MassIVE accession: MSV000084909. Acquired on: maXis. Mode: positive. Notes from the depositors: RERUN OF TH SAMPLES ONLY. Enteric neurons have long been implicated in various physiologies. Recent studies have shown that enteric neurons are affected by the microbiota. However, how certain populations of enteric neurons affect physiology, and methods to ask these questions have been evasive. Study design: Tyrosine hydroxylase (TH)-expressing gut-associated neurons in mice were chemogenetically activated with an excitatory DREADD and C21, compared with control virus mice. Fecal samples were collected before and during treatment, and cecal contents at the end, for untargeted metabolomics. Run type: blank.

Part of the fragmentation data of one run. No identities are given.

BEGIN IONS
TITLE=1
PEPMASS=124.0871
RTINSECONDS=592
77.039 67
79.056 195
95.050 54
106.064 135
107.073 179
108.076 46
120.079 46
121.088 196
122.095 999
124.086 205
END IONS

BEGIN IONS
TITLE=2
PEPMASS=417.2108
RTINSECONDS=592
83.085 71
155.143 80
185.151 122
297.164 81
327.176 935
328.178 216
357.188 181
387.195 404
388.197 140
417.206 999
END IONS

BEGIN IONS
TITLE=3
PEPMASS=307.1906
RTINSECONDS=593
137.006 96
143.000 96
153.002 97
159.117 72
167.035 99
171.013 188
245.061 86
248.986 78
252.975 93
305.155 999
END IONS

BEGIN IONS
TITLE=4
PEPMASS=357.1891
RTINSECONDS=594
69.070 68
73.047 80
185.150 150
297.166 89
326.179 68
327.177 999
328.178 310
354.365 112
355.374 139
357.186 523
END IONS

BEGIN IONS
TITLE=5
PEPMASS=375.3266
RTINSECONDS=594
93.071 59
105.067 137
107.086 63
119.085 99
121.102 58
133.063 80
151.073 116
357.314 74
373.203 130
375.323 999
END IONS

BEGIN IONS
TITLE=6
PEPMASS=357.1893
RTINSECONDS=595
69.072 93
83.084 77
185.151 115
297.165 80
327.175 999
328.176 123
354.371 124
355.184 63
355.374 179
357.188 275
END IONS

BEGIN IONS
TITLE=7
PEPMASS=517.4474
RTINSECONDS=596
121.012 341
137.007 402
153.002 556
155.018 252
171.012 999
223.117 375
239.111 191
391.301 366
475.394 542
476.398 244
END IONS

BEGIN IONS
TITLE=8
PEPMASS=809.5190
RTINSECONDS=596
211.093 254
286.152 216
316.161 259
329.169 338
373.195 334
446.225 999
447.228 276
608.326 930
609.330 361
809.509 244
END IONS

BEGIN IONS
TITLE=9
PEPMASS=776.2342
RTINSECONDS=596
223.062 315
285.008 188
299.059 423
355.067 999
356.068 340
357.065 205
359.025 338
371.098 368
372.099 148
429.084 249
END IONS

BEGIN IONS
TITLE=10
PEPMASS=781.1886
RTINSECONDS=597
223.062 63
299.060 76
301.058 48
355.067 135
356.068 109
357.065 136
359.025 56
361.023 56
373.095 43
781.181 999
END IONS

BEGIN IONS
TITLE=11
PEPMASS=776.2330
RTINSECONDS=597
223.062 315
281.049 138
285.008 192
299.060 431
355.067 999
356.067 356
357.065 192
359.026 355
371.098 351
429.085 239
END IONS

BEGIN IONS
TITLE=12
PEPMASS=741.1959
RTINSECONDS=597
149.043 299
167.054 296
225.041 196
239.093 296
281.049 306
299.059 999
300.060 246
355.066 210
359.025 490
415.033 261
END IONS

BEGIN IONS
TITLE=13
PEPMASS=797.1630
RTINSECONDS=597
167.054 33
225.044 30
281.051 26
299.059 91
344.976 31
355.062 33
359.024 108
415.030 50
795.526 47
797.153 999
END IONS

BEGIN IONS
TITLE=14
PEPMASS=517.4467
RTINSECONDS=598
121.012 316
137.007 475
153.002 586
155.018 220
171.013 999
223.116 270
239.111 211
299.060 455
391.302 343
475.396 451
END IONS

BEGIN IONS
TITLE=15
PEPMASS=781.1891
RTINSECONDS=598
223.062 57
299.060 79
300.060 48
301.058 52
355.067 132
356.068 107
357.065 137
359.026 51
361.024 49
781.181 999
END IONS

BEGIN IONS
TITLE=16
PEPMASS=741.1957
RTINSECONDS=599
149.044 285
167.054 308
225.041 201
239.093 283
281.049 318
299.059 999
300.060 244
355.067 200
359.026 538
415.033 253
END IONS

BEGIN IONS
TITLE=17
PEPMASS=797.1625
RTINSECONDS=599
167.054 49
239.091 42
281.052 46
299.061 190
355.065 49
359.028 73
415.036 55
794.550 63
795.551 79
797.155 999
END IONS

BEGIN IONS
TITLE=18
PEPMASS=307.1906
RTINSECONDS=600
137.009 123
153.000 135
157.014 140
171.012 243
236.957 121
248.987 137
251.003 107
251.124 111
264.991 116
305.156 999
END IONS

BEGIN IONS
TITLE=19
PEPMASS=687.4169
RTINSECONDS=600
137.007 44
153.003 71
171.012 98
391.302 29
407.298 97
408.303 57
643.581 30
685.429 67
685.565 78
687.410 999
END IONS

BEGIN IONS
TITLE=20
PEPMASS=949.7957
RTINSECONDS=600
223.116 130
239.111 84
391.304 128
457.385 93
475.396 999
476.398 358
477.397 119
601.481 104
769.666 87
770.676 62
END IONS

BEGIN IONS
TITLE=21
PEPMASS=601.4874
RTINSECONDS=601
178.999 261
194.994 357
197.010 421
213.004 351
214.984 308
229.001 479
247.011 277
281.103 229
599.496 240
601.481 999
END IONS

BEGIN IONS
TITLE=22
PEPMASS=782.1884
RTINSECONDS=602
299.063 73
355.069 89
356.068 67
357.067 156
358.066 64
359.023 53
361.022 62
362.027 55
725.476 84
782.183 999
END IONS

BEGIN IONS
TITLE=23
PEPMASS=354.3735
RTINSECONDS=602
102.091 31
284.327 20
297.166 12
312.320 18
312.362 32
313.361 16
327.176 106
352.183 16
352.354 125
354.371 999
END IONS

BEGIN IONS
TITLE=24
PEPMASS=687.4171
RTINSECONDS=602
137.008 95
153.001 122
171.013 305
391.305 135
407.299 236
408.298 84
684.611 105
685.433 149
685.568 245
687.411 999
END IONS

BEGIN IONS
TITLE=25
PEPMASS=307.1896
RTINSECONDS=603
134.991 64
137.009 83
153.003 75
155.013 66
171.012 144
234.976 67
248.988 96
250.984 61
268.981 75
305.154 999
END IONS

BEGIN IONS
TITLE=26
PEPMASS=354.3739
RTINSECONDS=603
74.059 29
83.085 20
102.092 41
284.335 19
312.324 24
312.361 36
327.176 138
352.221 21
352.352 38
354.370 999
END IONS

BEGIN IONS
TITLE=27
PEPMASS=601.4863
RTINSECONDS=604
178.999 312
194.994 231
197.010 340
213.006 359
214.984 238
228.999 547
247.009 209
531.352 285
599.497 372
601.482 999
END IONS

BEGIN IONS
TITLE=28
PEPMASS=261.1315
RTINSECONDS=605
161.091 65
210.884 116
228.895 75
259.113 64
261.128 999
END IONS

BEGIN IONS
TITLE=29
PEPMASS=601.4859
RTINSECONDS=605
178.999 310
194.994 283
197.010 409
198.989 200
213.005 331
229.000 524
247.010 249
531.351 355
599.495 350
601.482 999
END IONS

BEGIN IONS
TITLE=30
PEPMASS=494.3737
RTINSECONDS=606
121.013 297
137.008 517
153.003 403
155.019 328
171.013 999
391.302 205
422.319 157
431.831 145
491.366 152
494.371 303
END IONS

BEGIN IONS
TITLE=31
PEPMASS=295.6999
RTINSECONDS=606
123.041 575
124.088 649
133.006 658
159.117 506
160.976 515
182.139 705
186.218 809
224.133 813
242.141 545
284.194 999
END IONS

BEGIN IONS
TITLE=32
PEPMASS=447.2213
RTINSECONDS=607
149.022 380
149.043 258
167.055 358
185.152 199
225.042 155
327.174 925
357.187 242
387.199 413
417.207 382
447.215 999
END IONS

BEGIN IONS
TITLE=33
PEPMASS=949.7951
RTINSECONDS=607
171.013 84
223.116 105
239.111 96
391.304 125
457.385 74
475.396 999
476.399 377
477.397 123
601.481 97
769.666 83
END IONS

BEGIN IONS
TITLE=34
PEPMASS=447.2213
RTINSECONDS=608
149.021 208
149.044 472
167.055 397
297.164 159
327.176 837
357.182 205
387.197 371
417.206 496
418.210 172
447.216 999
END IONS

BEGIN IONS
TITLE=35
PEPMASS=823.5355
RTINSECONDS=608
211.093 213
272.135 211
316.162 241
329.170 254
373.196 287
446.224 999
447.227 206
608.328 726
609.332 359
823.526 192
END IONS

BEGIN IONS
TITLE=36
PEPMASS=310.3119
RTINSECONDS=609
83.086 999
97.064 723
100.076 469
111.080 523
116.981 469
171.015 730
172.015 519
239.052 487
248.989 523
310.308 505
END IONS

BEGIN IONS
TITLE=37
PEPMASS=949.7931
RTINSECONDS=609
171.012 65
223.116 120
239.111 84
391.303 125
457.386 84
475.396 999
476.399 404
477.396 118
601.480 98
769.669 86
END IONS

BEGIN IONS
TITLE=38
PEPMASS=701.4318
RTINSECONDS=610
173.132 100
257.225 244
299.060 75
355.066 96
698.481 156
698.545 57
698.982 160
699.487 127
699.555 80
701.427 999
END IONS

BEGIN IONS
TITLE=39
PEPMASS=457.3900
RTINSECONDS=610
121.012 440
122.012 67
137.007 588
153.002 572
155.017 302
156.017 81
171.012 999
172.013 151
173.009 78
223.116 70
END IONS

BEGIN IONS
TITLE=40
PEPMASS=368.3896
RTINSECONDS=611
83.086 49
268.976 38
324.325 185
324.359 140
325.326 55
325.361 61
326.375 41
353.210 54
366.370 253
368.385 999
END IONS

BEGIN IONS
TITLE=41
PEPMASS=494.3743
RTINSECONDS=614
121.011 185
137.007 422
153.004 409
155.017 295
171.012 999
347.233 139
356.238 134
422.323 121
431.324 183
475.389 148
END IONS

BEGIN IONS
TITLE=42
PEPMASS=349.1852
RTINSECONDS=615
123.080 24
136.036 23
171.015 28
193.052 23
228.997 25
279.029 23
291.155 41
293.135 66
347.173 96
349.181 999
END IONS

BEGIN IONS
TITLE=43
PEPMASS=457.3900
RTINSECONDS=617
121.012 471
122.013 71
137.007 642
138.008 69
153.002 512
155.017 324
171.012 999
172.013 145
223.115 83
239.110 65
END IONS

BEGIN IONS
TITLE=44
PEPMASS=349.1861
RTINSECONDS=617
124.085 332
171.011 493
179.071 199
181.083 216
183.044 194
248.992 323
266.994 192
291.120 163
293.140 293
347.168 999
END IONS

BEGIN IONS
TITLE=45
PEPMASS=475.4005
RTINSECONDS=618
121.013 432
137.007 546
153.002 509
155.018 318
171.012 999
172.013 101
223.116 178
239.111 99
391.302 118
475.396 126
END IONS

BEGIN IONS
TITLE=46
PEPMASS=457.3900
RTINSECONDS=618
121.013 548
137.007 571
138.007 75
153.002 489
155.017 309
156.018 77
171.012 999
172.012 140
223.115 73
239.112 72
END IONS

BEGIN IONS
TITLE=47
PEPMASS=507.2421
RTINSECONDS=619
171.014 218
245.059 135
282.276 145
327.176 317
387.197 139
417.203 290
447.219 402
467.491 657
477.225 321
507.235 999
END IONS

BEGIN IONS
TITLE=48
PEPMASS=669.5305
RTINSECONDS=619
137.007 272
153.003 383
171.013 999
321.223 330
407.298 512
633.503 365
651.513 336
652.521 231
653.518 233
669.534 308
END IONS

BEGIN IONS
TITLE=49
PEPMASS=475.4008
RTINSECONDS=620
121.013 459
137.007 562
153.002 482
155.018 342
171.012 999
172.013 144
223.115 126
239.109 106
391.305 104
475.395 126
END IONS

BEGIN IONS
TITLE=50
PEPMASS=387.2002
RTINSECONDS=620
171.012 71
185.153 152
215.051 75
225.041 70
297.165 80
324.324 50
327.175 999
328.179 222
357.188 228
387.196 577
END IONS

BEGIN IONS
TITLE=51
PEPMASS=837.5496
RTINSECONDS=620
211.093 191
286.151 155
316.162 280
329.171 267
373.195 321
446.223 999
447.225 326
608.325 804
609.332 280
837.543 329
END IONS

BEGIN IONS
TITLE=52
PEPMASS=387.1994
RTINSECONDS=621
83.086 78
125.131 85
185.151 102
225.040 139
299.057 85
324.323 119
327.175 999
328.178 178
357.185 182
387.196 731
END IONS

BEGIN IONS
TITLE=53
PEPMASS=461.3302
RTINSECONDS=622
171.011 225
193.014 384
207.030 297
209.010 271
211.025 796
225.041 964
226.042 238
227.021 999
228.021 231
461.326 284
END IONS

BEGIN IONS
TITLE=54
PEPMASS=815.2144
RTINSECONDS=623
167.054 192
221.083 163
239.093 366
281.049 164
285.007 193
299.059 539
355.067 999
356.068 325
357.065 195
359.026 217
END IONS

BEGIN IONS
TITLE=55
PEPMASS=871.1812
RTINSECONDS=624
149.045 31
167.055 30
221.082 36
239.093 73
281.049 26
299.059 93
355.066 170
359.025 58
415.034 36
871.171 999
END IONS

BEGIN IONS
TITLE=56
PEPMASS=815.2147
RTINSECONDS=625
149.043 161
167.054 180
239.093 402
281.049 177
285.007 217
299.059 563
355.067 999
356.067 328
357.065 199
359.025 248
END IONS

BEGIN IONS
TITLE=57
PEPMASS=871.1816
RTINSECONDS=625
167.055 23
225.041 24
239.091 67
285.006 27
299.058 80
355.066 168
356.068 32
359.026 38
415.033 32
871.172 999
END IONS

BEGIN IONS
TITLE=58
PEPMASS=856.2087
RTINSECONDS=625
223.062 139
299.060 195
301.057 142
355.067 385
356.067 375
357.065 494
358.065 194
361.024 160
373.095 186
856.198 999
END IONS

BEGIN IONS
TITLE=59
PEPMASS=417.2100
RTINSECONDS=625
121.100 70
185.152 157
215.052 82
327.174 773
328.177 229
357.184 209
387.196 557
388.200 127
415.310 69
417.206 999
END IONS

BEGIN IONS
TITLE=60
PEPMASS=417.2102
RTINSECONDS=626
123.117 72
155.140 75
185.153 140
215.051 95
327.175 828
328.177 197
357.183 194
387.196 295
388.192 74
417.205 999
END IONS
